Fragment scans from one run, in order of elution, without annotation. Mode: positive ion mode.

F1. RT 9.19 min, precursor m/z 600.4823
(600.4827 305),
(403.2293 83),
(312.2970 208),
(311.2942 1000),
(242.2172 32),
(241.2157 96),
(227.1992 56),
(216.1299 128),
(215.1274 946)

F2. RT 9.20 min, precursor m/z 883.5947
(883.5962 1000),
(881.5815 65),
(545.2778 29),
(385.1707 21)

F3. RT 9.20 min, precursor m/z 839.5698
(839.5707 1000),
(837.5503 35),
(133.0845 9)

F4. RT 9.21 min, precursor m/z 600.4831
(600.4825 262),
(403.2303 73),
(312.2972 187),
(311.2940 1000),
(241.2142 75),
(227.2001 35),
(216.1300 110),
(215.1280 889),
(125.0955 45)

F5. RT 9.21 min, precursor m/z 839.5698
(839.5700 1000),
(837.5553 50)

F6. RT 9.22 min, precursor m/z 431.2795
(431.2802 1000),
(429.3146 385),
(312.2985 182),
(311.2936 332),
(255.2315 191)

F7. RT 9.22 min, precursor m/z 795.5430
(795.5434 1000),
(793.5275 35),
(614.3859 6),
(133.0870 5)

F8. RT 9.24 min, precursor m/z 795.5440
(795.5447 1000),
(793.5287 28)

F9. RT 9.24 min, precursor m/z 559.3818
(559.3818 1000),
(556.4519 10),
(361.2085 13),
(360.2059 31),
(359.2037 198),
(312.2963 13),
(311.2926 17),
(301.1594 9),
(283.2633 9),
(201.1106 15)

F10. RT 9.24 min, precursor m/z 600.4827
(600.4817 221),
(403.2299 63),
(312.2985 271),
(311.2928 1000),
(241.2128 54),
(227.2013 83),
(216.1322 85),
(215.1276 847),
(147.1059 30),
(133.0841 35),
(125.0959 45)

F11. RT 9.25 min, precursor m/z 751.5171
(751.5176 1000),
(749.4965 14)

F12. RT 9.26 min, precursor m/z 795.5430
(795.5432 1000),
(793.5261 84),
(177.1140 12)

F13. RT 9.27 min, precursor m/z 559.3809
(559.3809 1000),
(360.2042 24),
(359.2043 123),
(311.2890 24),
(283.2625 21),
(255.2304 29),
(133.0827 23)

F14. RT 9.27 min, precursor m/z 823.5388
(823.5390 1000),
(821.5593 44),
(255.2334 33)

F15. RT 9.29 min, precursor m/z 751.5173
(751.5168 1000),
(749.5011 64),
(133.0865 11)

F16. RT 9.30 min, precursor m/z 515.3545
(515.3541 1000),
(316.1808 60),
(315.1768 150)

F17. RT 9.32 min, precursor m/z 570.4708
(570.4719 332),
(313.3009 30),
(312.2965 218),
(311.2939 1000),
(216.1293 104),
(215.1275 886)

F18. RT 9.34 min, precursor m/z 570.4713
(570.4729 355),
(368.3508 41),
(312.2968 195),
(311.2936 1000),
(216.1304 113),
(215.1277 820),
(199.1318 33),
(133.0859 30),
(125.0948 33)

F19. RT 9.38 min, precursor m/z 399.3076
(399.3073 1000),
(341.3050 51),
(312.2946 40),
(311.2929 215)

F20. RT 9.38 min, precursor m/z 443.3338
(443.3332 1000),
(312.2996 45),
(311.2950 258),
(187.0759 74)

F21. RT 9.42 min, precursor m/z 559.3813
(559.3815 1000),
(557.3880 14),
(311.2932 9)

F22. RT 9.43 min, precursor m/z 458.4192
(458.4144 200),
(456.4025 662),
(415.1841 35),
(340.3274 265),
(339.3242 1000)

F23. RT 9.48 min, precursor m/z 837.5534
(837.5532 1000),
(835.5642 32),
(386.4006 33),
(256.2325 24),
(255.2326 24)

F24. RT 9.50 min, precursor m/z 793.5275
(793.5278 1000),
(791.5522 14),
(408.3834 10),
(386.3989 10),
(256.2352 20),
(255.2276 26)

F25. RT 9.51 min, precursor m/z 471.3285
(471.3276 1000),
(469.3119 67),
(255.2308 53)

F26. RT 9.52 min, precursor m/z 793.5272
(793.5276 1000),
(791.5419 40),
(408.3784 23),
(386.3981 27),
(256.2343 23),
(133.0870 18)

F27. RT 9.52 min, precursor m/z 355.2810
(355.2816 1000),
(338.3771 130)

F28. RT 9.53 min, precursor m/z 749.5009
(749.5019 1000),
(747.5249 15),
(409.3828 11),
(408.3778 36),
(385.1829 11),
(256.2345 19)

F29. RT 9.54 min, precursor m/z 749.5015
(749.5018 1000),
(747.5157 8),
(408.3810 7),
(256.2344 15),
(255.2310 21),
(177.1127 8)

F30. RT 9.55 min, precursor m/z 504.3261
(504.3252 1000),
(502.3740 75),
(501.3735 95),
(421.2370 50),
(421.1902 78),
(333.1862 40),
(325.2703 44),
(311.2878 56),
(289.1592 39),
(177.1134 54),
(166.0868 43),
(133.0859 95)

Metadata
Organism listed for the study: Homo sapiens
Instrument: maXis
Preparation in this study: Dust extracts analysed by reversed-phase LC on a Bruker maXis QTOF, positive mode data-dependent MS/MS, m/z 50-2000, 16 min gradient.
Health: no asthma
Material: child mattress dust
Project: Mattress Dust
Tags: asthma
